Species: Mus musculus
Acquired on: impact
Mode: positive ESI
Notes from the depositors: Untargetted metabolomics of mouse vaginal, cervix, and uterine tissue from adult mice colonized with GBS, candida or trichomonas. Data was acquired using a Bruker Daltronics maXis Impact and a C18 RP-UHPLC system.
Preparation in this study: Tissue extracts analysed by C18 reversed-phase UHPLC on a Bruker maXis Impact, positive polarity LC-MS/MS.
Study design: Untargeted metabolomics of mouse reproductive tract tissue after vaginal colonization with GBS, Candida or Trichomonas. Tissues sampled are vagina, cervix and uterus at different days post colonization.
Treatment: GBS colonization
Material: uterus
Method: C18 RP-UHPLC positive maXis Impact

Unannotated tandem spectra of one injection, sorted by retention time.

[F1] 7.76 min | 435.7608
strong (>30%): 86.0969 124.9995 163.0162 184.0732 367.1916 379.2160 393.1955 397.2245 415.2343 419.2530
medium (5-30%): 136.9319 181.0242 216.9771 275.0999 275.1127 297.1410 331.2172 365.1674 375.1851 389.1641 395.2107 411.2050

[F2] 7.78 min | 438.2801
strong (>30%): 86.0954 124.9995 163.0155 184.0725 293.1050 367.1903 393.1998 397.2271 411.2074 415.2393
medium (5-30%): 225.0779 240.0965 257.1046 275.1133 331.2166 349.1655 351.1829 375.1873 379.2155 394.1996 395.2092 419.2549

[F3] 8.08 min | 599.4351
strong (>30%): 337.2046
medium (5-30%): 319.1936 338.2085 355.2156 506.3626
weak (<5%): 184.0731

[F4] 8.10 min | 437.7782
strong (>30%): 86.0977 124.9993 163.0152 184.0719 229.0751 247.0844 287.1154 339.2202 351.1841 357.2297 369.1941 387.2052
medium (5-30%): 231.0553 253.0733 269.1072 367.1939 388.2121 391.1757 393.1953 409.1842 419.2570 435.2873

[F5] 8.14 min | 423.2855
strong (>30%): 423.2870
medium (5-30%): 163.0160 184.0719 339.2182
weak (<5%): 86.0983 104.1054 124.9982 216.9777 231.0942 240.9167 247.0865 331.2118 337.2064 343.1975 345.2114 351.1876 357.2291 363.2265 371.2205 372.2262 389.2358 419.2536

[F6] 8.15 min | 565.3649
strong (>30%): 565.3643
medium (5-30%): 184.0732
weak (<5%): 104.1041 123.1162 287.1129 301.1192 337.2020 365.1674 367.1764 368.3562 371.2261 425.8093 435.3006 478.3350 479.3264 491.2869 502.3328 504.3459 506.3641 547.3553 563.3540

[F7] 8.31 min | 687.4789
strong (>30%): 687.4803
medium (5-30%): 184.0721 335.2175 685.4645
weak (<5%): 280.1904 301.2094 317.2087 336.2262 341.3033 349.2005 391.2438 392.2522 545.4197 546.4271 547.4307 627.3972 684.4525

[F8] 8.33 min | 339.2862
strong (>30%): 313.2056 331.2148
medium (5-30%): 295.1922 314.2097 332.2171 337.1002 339.2849
weak (<5%): 283.2619 333.2202

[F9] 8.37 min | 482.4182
strong (>30%): 85.0283 480.5490 482.4195
medium (5-30%): 144.1002 184.0732 423.3415
weak (<5%): 86.0335 142.9397 297.2075 321.3087 480.3309

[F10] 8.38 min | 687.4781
strong (>30%): 685.4646 687.4805
medium (5-30%): 184.0720 335.2182
weak (<5%): 280.1922 301.2089 317.2099 349.2027 351.2118 391.2418 627.3947 684.4471 685.3657 685.9630

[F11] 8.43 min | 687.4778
strong (>30%): 685.4623 687.4782
medium (5-30%): 184.0724 335.2181 391.2424 685.9627

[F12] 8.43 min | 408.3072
strong (>30%): 339.2194 357.2278
medium (5-30%): 184.0740 250.1739 321.2094 340.2211 358.2366 360.3212
weak (<5%): 178.1187 283.2627

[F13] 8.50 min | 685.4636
strong (>30%): 685.4639
medium (5-30%): 353.2296 683.4485
weak (<5%): 109.1006 184.0727 317.2121 318.2136 327.2288 333.1999 335.2179 337.2730 339.2173 349.1973 354.2289 373.2340 389.2274 391.2450 409.2539 478.3290 571.3514 682.4338 682.4899

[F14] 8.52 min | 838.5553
strong (>30%): 184.0725
medium (5-30%): 185.0755 653.4745 655.4892 656.4920 777.4667 779.4814 780.4855 836.5403 838.5550
weak (<5%): 146.9811 654.4777 657.4990 778.4700

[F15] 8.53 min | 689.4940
strong (>30%): 686.4663 687.4762 689.4943
medium (5-30%): 184.0726 353.2284 409.2558
weak (<5%): 335.2172 354.2314 685.4644

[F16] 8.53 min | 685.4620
strong (>30%): 685.4632
weak (<5%): 184.0725 229.1402 311.2941 317.2085 319.2220 327.2216 331.2144 333.2033 335.2174 337.2697 339.2165 353.2290 354.2308 373.2318 375.2519 389.2315 391.2422 409.2548 545.3400 682.4239 683.4464

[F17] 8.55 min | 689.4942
strong (>30%): 689.4938
medium (5-30%): 353.2284 409.2524 686.4674 687.4758
weak (<5%): 184.0726 335.2181 337.2721 354.2313 391.2360 685.4624

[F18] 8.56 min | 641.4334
strong (>30%): 641.4305
medium (5-30%): 639.3917
weak (<5%): 184.0696 255.2291 283.2639 311.2922 638.4443 639.3354

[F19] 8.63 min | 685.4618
strong (>30%): 683.4464 685.4622
medium (5-30%): 317.2085
weak (<5%): 184.0720 319.2211 333.2004 335.2184 349.1990 353.2266 373.2325 389.2275 391.2460 409.2580

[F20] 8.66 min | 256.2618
strong (>30%): 256.2617
medium (5-30%): 69.0694 70.0668 83.0847 84.0815 97.0998 238.2488
weak (<5%): 98.0944 140.1441

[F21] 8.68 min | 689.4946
strong (>30%): 686.4624 687.4763 689.4917
medium (5-30%): 184.0719 335.2159

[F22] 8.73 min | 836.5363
strong (>30%): 184.0719
medium (5-30%): 146.9812 653.4713 654.4743 655.4836 777.4650 778.4677 779.4738 833.5796 834.5903 836.5369
weak (<5%): 185.0744

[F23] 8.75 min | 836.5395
strong (>30%): 184.0720
medium (5-30%): 146.9807 185.0751 653.4720 654.4749 655.4862 777.4644 778.4687 779.4780 833.5813 834.5886 836.5371

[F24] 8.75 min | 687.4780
strong (>30%): 684.4489 685.4595 687.4774
medium (5-30%): 184.0718
weak (<5%): 318.2120 319.2251 335.2117 349.1971 351.2138 683.4453

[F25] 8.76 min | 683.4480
strong (>30%): 683.4451
medium (5-30%): 317.2069 319.2245
weak (<5%): 123.0844 161.1319 184.0712 203.1753 227.1785 311.2908 312.2909 317.1778 333.1972 349.1936 364.2581 373.2350 374.2337 389.2287 405.2240 597.4088 680.4441 681.4249 681.4870

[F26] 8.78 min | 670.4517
strong (>30%): 670.4540
medium (5-30%): 184.0727 283.2607 311.2917 667.4539 668.6136
weak (<5%): 280.1843 284.2635 301.2177 312.2937 375.2514 668.4509

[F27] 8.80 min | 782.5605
strong (>30%): 184.0718
medium (5-30%): 146.9808 185.0741 577.5154 599.4949 723.4915 724.4918 782.5607
weak (<5%): 600.5013

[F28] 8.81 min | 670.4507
strong (>30%): 283.2616 311.2927 670.4545
medium (5-30%): 184.0723 284.2625 312.2942 666.4987 667.4459 667.4974 668.6156
weak (<5%): 280.1891 319.2235 375.2511 668.4572

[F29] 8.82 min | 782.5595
strong (>30%): 184.0717
medium (5-30%): 146.9808 577.5136 599.4957 600.4998 723.4891 724.4913 782.5629
weak (<5%): 86.0969 597.4456

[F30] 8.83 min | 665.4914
strong (>30%): 665.4915
medium (5-30%): 283.2601 311.2933 353.2267 409.2523 663.4758
weak (<5%): 184.0718 284.2633 312.2902 313.2710 351.2054 354.2287 373.2349 410.2557 507.3623 662.4176 662.4621

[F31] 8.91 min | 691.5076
strong (>30%): 691.5062
medium (5-30%): 184.0716 353.2260 409.2507 688.4782 689.4902
weak (<5%): 309.2719 339.2861 351.2072 354.2326 407.2281 410.2566 687.4583 689.1099

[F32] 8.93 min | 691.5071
strong (>30%): 691.5074
medium (5-30%): 353.2268 409.2533 688.4781 689.4907
weak (<5%): 184.0721 309.2834 339.2860 340.2940 351.2057 354.2297 410.2535 687.4733 688.7781

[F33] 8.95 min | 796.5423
strong (>30%): 184.0717
medium (5-30%): 146.9808 185.0750 611.4568 613.4760 614.4783 737.4686 738.4695 794.5313 796.5406
weak (<5%): 735.4548

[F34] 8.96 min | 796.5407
strong (>30%): 184.0714 613.4754 796.5408
medium (5-30%): 86.0959 146.9807 611.4591 614.4789 737.4664 738.4708 794.5272
weak (<5%): 185.0739 615.4849 735.4520

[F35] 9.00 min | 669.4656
strong (>30%): 667.4487 669.4633
medium (5-30%): 283.2614 311.2913 317.2040 373.2311 666.4923
weak (<5%): 146.9795 284.2668 312.2953 318.2085 333.1982 665.4902

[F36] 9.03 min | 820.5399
strong (>30%): 184.0712
medium (5-30%): 146.9800 185.0747 637.4745 638.4779 639.4880 640.4929 761.4658 762.4700 763.4794 818.5843 820.5392
weak (<5%): 86.0962 764.4829

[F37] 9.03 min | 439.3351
strong (>30%): 439.3336
medium (5-30%): 184.0711 437.2219

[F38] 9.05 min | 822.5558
strong (>30%): 184.0710
medium (5-30%): 146.9799 185.0741 637.4745 638.4773 639.4893 761.4661 762.4711 763.4818 820.5394 822.5526
weak (<5%): 640.4886 804.5464

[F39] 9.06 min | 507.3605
strong (>30%): 507.3586
medium (5-30%): 145.0982 256.2930

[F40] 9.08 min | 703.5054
strong (>30%): 703.5054
medium (5-30%): 184.0714 367.2412 423.2654 699.9749
weak (<5%): 226.9461 319.2234 337.2639 339.2879 368.2464 424.2727 531.3563 699.4856 700.4772 700.9728 701.3616 701.4564

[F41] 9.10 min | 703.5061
strong (>30%): 703.5048
medium (5-30%): 184.0712 367.2422 423.2667 699.9704
weak (<5%): 135.1122 280.1890 313.2683 337.2731 339.2860 364.2676 368.2447 424.2706 563.5280 678.7708 679.1094 699.4653 699.9222 700.4013 700.4702 700.9872 701.4540

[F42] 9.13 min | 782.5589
strong (>30%): 146.9800 184.0710 599.4954 723.4863 782.5602
medium (5-30%): 86.0958 577.5128 578.5178 600.4973 724.4901
weak (<5%): 164.9905 185.0746 725.4877

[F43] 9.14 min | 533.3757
strong (>30%): 533.3746
medium (5-30%): 195.0971 221.1072 530.3377 531.3346 531.3806 531.4323
weak (<5%): 277.1353

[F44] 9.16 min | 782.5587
strong (>30%): 146.9798 184.0708 599.4949 723.4868 782.5583
medium (5-30%): 86.0959 577.5117 578.5172 600.4968 724.4899
weak (<5%): 164.9893 185.0726 725.4921

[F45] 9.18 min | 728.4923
strong (>30%): 728.4908
medium (5-30%): 184.0708
weak (<5%): 124.9962 277.2138 339.2855 341.2995 389.2487 392.2837 447.2858 585.4847 589.4702 725.4508 725.5074 726.4961

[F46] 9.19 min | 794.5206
strong (>30%): 184.0709
medium (5-30%): 146.9796 611.4583 612.4605 613.4731 735.4500 736.4540 737.4632 794.5228
weak (<5%): 185.0743

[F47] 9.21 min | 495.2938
strong (>30%): 495.2938
medium (5-30%): 494.5605 495.5645
weak (<5%): 494.4876

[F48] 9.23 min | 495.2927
strong (>30%): 495.2932
weak (<5%): 184.0693 270.3107 492.5405 493.5514

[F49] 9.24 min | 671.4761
strong (>30%): 283.2593 311.2900 671.4770
medium (5-30%): 184.0710 284.2625 312.2935 335.2141 668.6099 669.4629 669.6139
weak (<5%): 333.1969 336.2207 337.2689 391.2413 392.2426

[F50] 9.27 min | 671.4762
strong (>30%): 283.2596 311.2908 669.4612 671.4773
medium (5-30%): 184.0702 284.2613 312.2931 333.1993 335.2149 668.6094 669.6136
weak (<5%): 313.2980 337.2677 391.2400 668.4533

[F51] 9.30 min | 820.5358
strong (>30%): 184.0708 637.4730
medium (5-30%): 146.9798 185.0738 638.4745 639.4848 761.4645 762.4668 763.4802 818.5853 820.5376

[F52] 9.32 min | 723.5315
strong (>30%): 184.0701 540.4687 664.4577 723.5315
medium (5-30%): 146.9796 185.0736 541.4725 665.4613 720.5790 721.4988
weak (<5%): 541.4180 665.3988

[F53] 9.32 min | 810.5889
strong (>30%): 184.0706
medium (5-30%): 146.9795 185.0741 749.4969 808.5702 810.5873
weak (<5%): 625.5059

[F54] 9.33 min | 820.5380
strong (>30%): 184.0705
medium (5-30%): 146.9793 185.0735 637.4724 638.4744 639.4886 761.4639 762.4670 763.4747 818.5795 820.5369
weak (<5%): 817.5652

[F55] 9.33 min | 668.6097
strong (>30%): 283.2588 311.2897 668.6104
medium (5-30%): 284.2628 312.2921 333.1991 389.2246

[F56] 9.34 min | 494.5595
strong (>30%): 494.5583
weak (<5%): 184.0715 226.9454 242.2817 270.3141 492.5440

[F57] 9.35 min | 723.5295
strong (>30%): 184.0700 540.4677 664.4585 723.5294
medium (5-30%): 86.0957 146.9795 541.4691 665.4613 666.4753 721.4971
weak (<5%): 185.0746 720.4757 720.5810

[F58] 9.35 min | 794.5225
strong (>30%): 184.0706 735.4478
medium (5-30%): 146.9794 611.4561 612.4623 613.4694 736.4483 737.4599 794.5210
weak (<5%): 185.0743 615.4880 780.5403

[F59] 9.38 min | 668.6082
strong (>30%): 283.2585 311.2892 668.6102
medium (5-30%): 284.2619 312.2924 335.2136 391.2409

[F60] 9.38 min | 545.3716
strong (>30%): 545.3741
medium (5-30%): 205.0806
weak (<5%): 184.0704 341.2975

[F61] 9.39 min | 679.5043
strong (>30%): 679.5031
medium (5-30%): 184.0700 367.2391 423.2693
weak (<5%): 185.0724 309.2725 313.2683 314.2729 368.2432 424.2689 677.4589

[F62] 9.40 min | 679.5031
strong (>30%): 679.5013
medium (5-30%): 184.0697 367.2403 423.2668
weak (<5%): 185.0767 297.2745 311.2895 368.2431 423.2211 424.2642 507.3548 517.3779 579.4096 654.4146 676.3967 676.4852 677.3915 677.4496

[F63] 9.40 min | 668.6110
strong (>30%): 283.2593 311.2891 668.6089
medium (5-30%): 284.2616 312.2937 335.2148 391.2393
